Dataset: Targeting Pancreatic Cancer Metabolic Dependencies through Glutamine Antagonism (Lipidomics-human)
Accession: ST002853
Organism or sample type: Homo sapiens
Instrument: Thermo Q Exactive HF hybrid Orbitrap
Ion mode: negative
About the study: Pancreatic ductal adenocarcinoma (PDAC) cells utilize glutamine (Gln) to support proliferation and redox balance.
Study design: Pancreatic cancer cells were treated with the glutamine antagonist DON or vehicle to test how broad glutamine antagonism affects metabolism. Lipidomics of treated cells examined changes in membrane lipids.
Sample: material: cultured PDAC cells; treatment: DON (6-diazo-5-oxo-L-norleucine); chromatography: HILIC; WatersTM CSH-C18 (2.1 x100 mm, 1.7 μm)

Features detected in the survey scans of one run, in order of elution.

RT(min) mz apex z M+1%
3.28 514.3227 4.2e4 - -
3.28 218.0814 4.1e4 - -
3.28 300.1806 4.0e4 - -
3.28 77.7711 3.9e4 - -
3.28 338.2437 3.6e4 - -
3.28 121.4977 3.5e4 - -
3.28 229.1548 3.4e4 - -
3.28 155.0698 3.0e4 - -
3.28 281.1018 2.8e4 - -
3.28 165.0540 2.7e4 - -
3.28 526.1632 2.6e4 - -
3.28 219.9830 2.5e4 - -
3.28 185.1284 2.3e4 - -
3.28 311.1847 2.2e4 - -
3.28 157.0863 2.0e4 - -
3.28 215.0919 1.9e4 - -
3.30 121.4743 9.3e4 - -
3.30 121.5185 9.0e4 - -
3.30 236.0915 6.6e4 - -
3.30 121.4961 4.9e4 - -
3.30 77.7696 4.4e4 - -
3.30 77.7800 4.3e4 - -
3.30 121.4757 3.8e4 - -
3.30 280.1212 3.8e4 - -
3.30 199.0960 3.5e4 - -
3.30 401.2395 3.0e4 - -
3.30 229.9350 2.7e4 - -
3.30 77.7750 2.6e4 - -
3.30 91.0364 2.1e4 - -
3.30 77.7831 2.1e4 - -
3.30 325.1644 1.9e4 - -
3.32 77.7463 6.7e4 - -
3.32 77.7349 4.9e4 - -
3.32 194.9049 3.2e4 - -
3.32 283.1175 3.1e4 - -
3.32 94.9915 2.7e4 - -
3.32 486.1555 2.3e4 - -
3.32 111.0072 2.0e4 - -
3.32 77.7734 1.9e4 - -
3.32 119.9419 1.9e4 - -
3.34 172.9574 8.7e4 - -
3.34 112.6999 6.1e4 - -
3.34 113.2697 5.9e4 - -
3.34 77.7685 5.7e4 - -
3.34 121.4517 4.0e4 - -
3.34 199.0067 2.1e4 - -
3.34 121.4672 2.0e4 - -
3.34 73.0283 1.9e4 - -
3.37 77.7448 5.0e4 - -
3.37 169.0965 4.8e4 - -
3.37 485.9765 4.1e4 - -
3.37 199.0058 3.2e4 - -
3.37 80.0105 2.3e4 - -
3.37 168.0488 2.2e4 - -
3.39 121.0507 1.2e5 - -
3.39 131.0352 1.2e5 - -
3.39 121.5167 8.8e4 - -
3.39 121.4723 8.1e4 - -
3.39 120.0552 7.4e4 - -
3.39 77.7453 7.1e4 - -
3.39 77.7677 7.0e4 - -
3.39 118.0395 6.1e4 - -
3.39 107.0432 6.0e4 - -
3.39 121.4944 5.7e4 - -
3.39 157.0501 5.1e4 - -
3.39 77.7672 5.0e4 - -
3.39 172.0618 4.5e4 - -
3.39 157.0513 4.2e4 - -
3.39 77.7338 4.2e4 - -
3.39 121.4504 3.5e4 - -
3.39 135.9700 3.5e4 - -
3.39 136.0150 2.8e4 - -
3.39 170.9954 2.8e4 - -
3.39 248.9722 2.1e4 - -
3.41 121.4714 5.4e4 - -
3.41 125.8986 4.4e4 - -
3.41 121.5382 4.0e4 - -
3.41 122.9661 3.6e4 - -
3.43 135.0436 9.5e4 - -
3.43 77.7793 4.8e4 - -
3.43 94.9964 3.0e4 - -
3.43 277.1216 2.4e4 - -
3.45 213.0548 9.6e4 - -
3.45 112.9999 2.5e4 - -
3.45 196.0095 2.2e4 - -
3.47 151.0386 1.2e5 1 10
3.47 180.0327 6.9e4 - -
3.47 106.0598 4.9e4 - -
3.47 94.9630 3.9e4 - -
3.47 171.0107 2.5e4 - -
3.47 137.0227 2.4e4 - -
3.50 156.9419 4.7e4 - -
3.50 188.9377 2.5e4 - -
3.54 122.0348 5.8e4 - -
3.54 122.0315 5.6e4 - -
3.54 171.0659 5.3e4 - -
3.54 77.7678 4.6e4 - -
3.54 225.1597 3.8e4 - -
3.54 77.7449 3.8e4 - -
3.54 77.7789 3.3e4 - -
